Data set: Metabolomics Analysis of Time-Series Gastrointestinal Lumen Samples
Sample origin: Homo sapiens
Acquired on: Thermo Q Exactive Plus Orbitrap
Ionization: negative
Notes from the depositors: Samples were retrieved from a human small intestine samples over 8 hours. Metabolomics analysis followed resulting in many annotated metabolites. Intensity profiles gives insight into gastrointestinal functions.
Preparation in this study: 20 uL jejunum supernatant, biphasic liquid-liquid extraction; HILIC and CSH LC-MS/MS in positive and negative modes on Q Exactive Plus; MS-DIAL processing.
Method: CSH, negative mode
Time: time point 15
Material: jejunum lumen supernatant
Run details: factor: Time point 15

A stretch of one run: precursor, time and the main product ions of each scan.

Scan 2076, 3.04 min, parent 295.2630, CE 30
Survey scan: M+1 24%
Big peaks (over 20%):
295.2629
Small peaks (up to 5%):
276.8773

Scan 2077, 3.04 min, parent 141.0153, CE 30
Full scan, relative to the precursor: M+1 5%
Big peaks (over 20%):
92.1032; 103.1030; 109.0960; 141.0190

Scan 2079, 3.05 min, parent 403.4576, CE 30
Big peaks (over 20%):
87.5875; 129.5124; 133.5041; 203.0674; 252.6617

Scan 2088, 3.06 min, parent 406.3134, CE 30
Big peaks (over 20%):
79.9229; 81.7576; 83.1386; 196.7778; 211.6597

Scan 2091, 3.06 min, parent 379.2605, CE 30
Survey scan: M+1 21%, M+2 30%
Big peaks (over 20%):
87.0271; 98.9005; 169.0049; 203.9554

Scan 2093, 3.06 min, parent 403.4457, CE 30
Big peaks (over 20%):
88.3914; 88.4406; 103.8664; 115.7237; 201.7361

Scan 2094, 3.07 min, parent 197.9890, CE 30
Big peaks (over 20%):
94.5401; 130.3223; 132.0796; 134.0960

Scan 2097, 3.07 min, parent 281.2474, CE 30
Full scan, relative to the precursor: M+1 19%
Big peaks (over 20%):
281.2474
Small peaks (up to 5%):
281.1733; 281.3236; 281.3409

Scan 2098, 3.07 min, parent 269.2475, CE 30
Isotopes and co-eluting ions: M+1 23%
Big peaks (over 20%):
269.2475
Small peaks (up to 5%):
269.1770; 269.2212; 269.3383

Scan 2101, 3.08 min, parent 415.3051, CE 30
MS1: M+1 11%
Big peaks (over 20%):
197.9708; 314.8728; 378.8646
Mid-size peaks (5 to 20%):
75.9487; 79.0657; 127.1137; 140.0380; 146.8744; 157.2064; 332.8823

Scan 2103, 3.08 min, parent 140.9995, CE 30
Big peaks (over 20%):
80.1843; 95.7107; 98.7271

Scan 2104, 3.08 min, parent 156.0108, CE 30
Big peaks (over 20%):
92.0490; 156.0108
Small peaks (up to 5%):
78.9717; 79.9796; 83.8791

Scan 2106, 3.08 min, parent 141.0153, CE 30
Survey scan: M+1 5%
Big peaks (over 20%):
70.5513; 141.0186

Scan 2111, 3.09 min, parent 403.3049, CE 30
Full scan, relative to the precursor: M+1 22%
Big peaks (over 20%):
104.0159; 114.1086; 202.8761; 403.3095

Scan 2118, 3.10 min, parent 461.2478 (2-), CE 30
Big peaks (over 20%):
152.9942; 279.2318
Mid-size peaks (5 to 20%):
78.9574; 280.2350
Small peaks (up to 5%):
153.9980; 199.3372; 330.1325; 461.2487; 489.2588; 643.2647

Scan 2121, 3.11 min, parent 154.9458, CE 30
Big peaks (over 20%):
154.9457
Small peaks (up to 5%):
72.9914

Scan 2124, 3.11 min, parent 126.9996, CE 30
Big peaks (over 20%):
74.3125

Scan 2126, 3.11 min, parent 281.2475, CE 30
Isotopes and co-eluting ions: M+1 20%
Big peaks (over 20%):
281.2474
Small peaks (up to 5%):
281.1558; 281.1721; 281.3187

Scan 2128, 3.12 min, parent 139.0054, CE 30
Big peaks (over 20%):
96.9585; 139.0056
Small peaks (up to 5%):
92.0831; 119.3266; 125.4010

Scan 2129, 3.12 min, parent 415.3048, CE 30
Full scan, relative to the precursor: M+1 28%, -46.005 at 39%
Big peaks (over 20%):
314.8723; 378.8647
Mid-size peaks (5 to 20%):
157.1861; 203.0594; 217.7529

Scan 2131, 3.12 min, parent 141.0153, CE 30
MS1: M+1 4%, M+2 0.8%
Big peaks (over 20%):
86.5910; 102.0577; 121.4214

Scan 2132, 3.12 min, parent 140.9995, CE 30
Big peaks (over 20%):
72.5730; 73.7713; 83.0532; 98.9542

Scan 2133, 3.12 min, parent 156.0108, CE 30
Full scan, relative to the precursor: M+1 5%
Big peaks (over 20%):
92.0489; 156.0109
Small peaks (up to 5%):
78.9718; 79.9795; 99.0798

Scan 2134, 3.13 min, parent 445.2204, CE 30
Big peaks (over 20%):
118.9718; 148.8612; 203.0679; 288.8077; 301.3637; 331.2663

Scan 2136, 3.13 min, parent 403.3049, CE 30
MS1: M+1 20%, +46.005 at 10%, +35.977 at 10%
Big peaks (over 20%):
403.3088
Mid-size peaks (5 to 20%):
165.1497; 178.8929; 255.9866; 391.3367

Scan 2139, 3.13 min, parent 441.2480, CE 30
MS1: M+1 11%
Big peaks (over 20%):
381.2272
Mid-size peaks (5 to 20%):
311.1508; 358.8883
Small peaks (up to 5%):
194.9386; 203.0700; 276.8871; 276.9424; 294.8982; 358.9364

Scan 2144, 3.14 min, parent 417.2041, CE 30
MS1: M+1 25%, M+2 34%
Big peaks (over 20%):
83.0061; 94.0495; 174.9831; 195.9883; 204.1629; 316.8674

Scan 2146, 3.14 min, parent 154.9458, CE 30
Big peaks (over 20%):
154.9457
Small peaks (up to 5%):
72.9914; 126.0485

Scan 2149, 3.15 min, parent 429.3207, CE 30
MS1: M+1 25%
Big peaks (over 20%):
72.7236; 160.9978; 241.0653

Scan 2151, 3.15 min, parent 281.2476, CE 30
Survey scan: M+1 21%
Big peaks (over 20%):
281.2475
Small peaks (up to 5%):
70.3101

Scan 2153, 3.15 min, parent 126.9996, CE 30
Big peaks (over 20%):
71.6483

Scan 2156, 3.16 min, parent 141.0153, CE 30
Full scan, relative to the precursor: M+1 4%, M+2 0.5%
Big peaks (over 20%):
72.9899; 75.6439; 82.4358; 83.7837; 99.4185; 107.0989

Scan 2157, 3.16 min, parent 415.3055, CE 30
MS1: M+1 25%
Big peaks (over 20%):
314.8730; 378.8655
Mid-size peaks (5 to 20%):
89.9015; 92.9898; 220.8957; 304.2076; 332.8841; 351.9078

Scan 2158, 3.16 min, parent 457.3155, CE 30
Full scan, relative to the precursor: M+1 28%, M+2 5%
Big peaks (over 20%):
154.9462; 172.9565; 392.8485
Mid-size peaks (5 to 20%):
77.9660; 201.2366; 248.0284; 273.9766; 358.0253

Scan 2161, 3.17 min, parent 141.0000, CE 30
Big peaks (over 20%):
74.5519; 98.9542; 108.9299; 135.4476

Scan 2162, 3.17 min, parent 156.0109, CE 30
Big peaks (over 20%):
92.0489; 156.0109
Small peaks (up to 5%):
78.9718; 79.9795

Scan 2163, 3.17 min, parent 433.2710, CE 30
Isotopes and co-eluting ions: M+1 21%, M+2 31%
Big peaks (over 20%):
196.9787; 283.2645
Mid-size peaks (5 to 20%):
253.7490; 280.3268; 304.1920; 414.8206

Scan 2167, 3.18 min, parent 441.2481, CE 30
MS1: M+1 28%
Big peaks (over 20%):
283.2624; 381.2282; 441.2520
Mid-size peaks (5 to 20%):
194.9388; 198.1561; 276.9415; 311.1491; 358.8896; 397.2242; 399.2422

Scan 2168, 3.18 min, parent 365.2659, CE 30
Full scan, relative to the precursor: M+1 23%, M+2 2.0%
Big peaks (over 20%):
283.2631
Mid-size peaks (5 to 20%):
365.2658

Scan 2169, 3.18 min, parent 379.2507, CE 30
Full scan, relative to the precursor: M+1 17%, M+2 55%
Big peaks (over 20%):
283.2631
Small peaks (up to 5%):
70.8140; 283.1877

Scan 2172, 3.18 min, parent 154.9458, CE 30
Big peaks (over 20%):
154.9457
Small peaks (up to 5%):
124.4094

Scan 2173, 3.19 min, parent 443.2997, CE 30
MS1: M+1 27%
Big peaks (over 20%):
190.7744; 254.9212; 304.1920; 304.2253; 320.8784

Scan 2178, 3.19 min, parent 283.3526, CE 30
Big peaks (over 20%):
70.8138

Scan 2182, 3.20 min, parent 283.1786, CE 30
Big peaks (over 20%):
70.8137

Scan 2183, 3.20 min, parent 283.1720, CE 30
Big peaks (over 20%):
70.8139

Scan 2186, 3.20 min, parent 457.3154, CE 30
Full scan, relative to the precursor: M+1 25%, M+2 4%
Big peaks (over 20%):
154.9457; 172.9564
Mid-size peaks (5 to 20%):
105.8460; 283.2623

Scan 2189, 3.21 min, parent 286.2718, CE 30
Big peaks (over 20%):
286.2722
Small peaks (up to 5%):
71.5663

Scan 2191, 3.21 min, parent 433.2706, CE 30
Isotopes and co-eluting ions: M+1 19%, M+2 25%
Big peaks (over 20%):
126.9999; 198.1111; 283.2628; 351.2487; 365.2632
Mid-size peaks (5 to 20%):
91.1211; 172.9012

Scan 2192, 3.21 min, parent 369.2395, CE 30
Big peaks (over 20%):
285.2696; 323.3298
Mid-size peaks (5 to 20%):
96.0068; 100.8861; 133.0543; 136.1800; 201.1158

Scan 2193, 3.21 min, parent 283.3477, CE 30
Big peaks (over 20%):
70.8139

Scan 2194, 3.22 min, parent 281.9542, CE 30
Big peaks (over 20%):
108.5828; 110.2462; 132.5439

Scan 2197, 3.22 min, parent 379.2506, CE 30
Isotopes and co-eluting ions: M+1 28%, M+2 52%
Big peaks (over 20%):
283.2631
Small peaks (up to 5%):
70.8137

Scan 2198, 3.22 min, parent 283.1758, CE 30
Big peaks (over 20%):
70.8139

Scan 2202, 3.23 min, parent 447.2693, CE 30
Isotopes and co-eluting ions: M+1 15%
Big peaks (over 20%):
283.2632; 365.2653
Mid-size peaks (5 to 20%):
141.0155
Small peaks (up to 5%):
90.9140; 90.9992; 142.0765; 146.1189; 268.1227; 304.0795; 304.2013; 361.7120

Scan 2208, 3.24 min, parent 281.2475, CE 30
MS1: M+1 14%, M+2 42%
Big peaks (over 20%):
281.2474
Small peaks (up to 5%):
70.3100

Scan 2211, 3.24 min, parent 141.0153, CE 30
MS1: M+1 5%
Big peaks (over 20%):
75.9031; 78.9794; 81.0447; 84.8776; 94.0905; 97.1065; 102.8930; 104.0878; 109.0372; 111.0102; 111.0433; 112.8675; 116.8902; 118.0982; 119.9539; 123.1546; 124.0885; 137.0600

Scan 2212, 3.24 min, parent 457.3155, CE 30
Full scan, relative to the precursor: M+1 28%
Big peaks (over 20%):
154.9457; 172.9563
Mid-size peaks (5 to 20%):
283.2625; 392.8499
Small peaks (up to 5%):
130.0605

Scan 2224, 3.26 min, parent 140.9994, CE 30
Big peaks (over 20%):
91.3019; 101.8165

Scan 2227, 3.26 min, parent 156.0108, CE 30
Big peaks (over 20%):
92.0489; 156.0108
Small peaks (up to 5%):
78.9718; 79.9795; 111.1446

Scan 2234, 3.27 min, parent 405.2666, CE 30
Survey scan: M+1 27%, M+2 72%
Big peaks (over 20%):
309.2788
Small peaks (up to 5%):
72.9916

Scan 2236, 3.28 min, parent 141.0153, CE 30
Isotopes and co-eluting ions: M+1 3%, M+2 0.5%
Big peaks (over 20%):
70.2397; 71.4571; 73.5147; 77.2450; 82.7816; 98.4283; 141.0191

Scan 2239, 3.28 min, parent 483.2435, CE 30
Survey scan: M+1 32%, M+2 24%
Big peaks (over 20%):
154.9458; 172.9564; 309.2787
Small peaks (up to 5%):
150.1772; 203.0722; 267.2448; 298.2756

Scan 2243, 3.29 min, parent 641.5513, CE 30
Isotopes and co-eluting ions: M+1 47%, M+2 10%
Big peaks (over 20%):
309.2786
Mid-size peaks (5 to 20%):
641.5468

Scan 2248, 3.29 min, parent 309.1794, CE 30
Big peaks (over 20%):
197.1563

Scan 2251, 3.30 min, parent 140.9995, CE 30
Big peaks (over 20%):
70.7238; 75.0729; 117.5112

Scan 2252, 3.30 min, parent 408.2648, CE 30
Big peaks (over 20%):
309.2788; 310.2821
Small peaks (up to 5%):
201.2249; 201.2532; 220.0060; 310.2416

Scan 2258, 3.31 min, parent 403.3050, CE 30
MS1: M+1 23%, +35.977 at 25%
Big peaks (over 20%):
403.3072
Mid-size peaks (5 to 20%):
77.0441; 117.0350; 136.1390; 171.0414; 331.2683

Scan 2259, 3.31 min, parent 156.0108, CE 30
Big peaks (over 20%):
92.0489; 156.0109
Small peaks (up to 5%):
78.9719; 79.9795

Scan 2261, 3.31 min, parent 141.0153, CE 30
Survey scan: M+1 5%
Big peaks (over 20%):
70.4696; 76.0168; 83.3716; 87.1156

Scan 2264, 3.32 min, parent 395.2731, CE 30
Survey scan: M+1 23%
Big peaks (over 20%):
156.1380; 203.0674; 251.0480; 277.0806; 339.0554

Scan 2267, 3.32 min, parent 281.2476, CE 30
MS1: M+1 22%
Big peaks (over 20%):
281.2475
Small peaks (up to 5%):
70.3101

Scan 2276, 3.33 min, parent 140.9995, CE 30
Big peaks (over 20%):
74.5012; 98.7703; 121.7621

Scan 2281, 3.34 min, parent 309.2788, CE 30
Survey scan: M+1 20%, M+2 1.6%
Big peaks (over 20%):
309.2787

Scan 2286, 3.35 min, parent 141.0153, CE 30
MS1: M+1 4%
Big peaks (over 20%):
98.2819; 104.0809; 110.6640; 111.5130; 134.7345
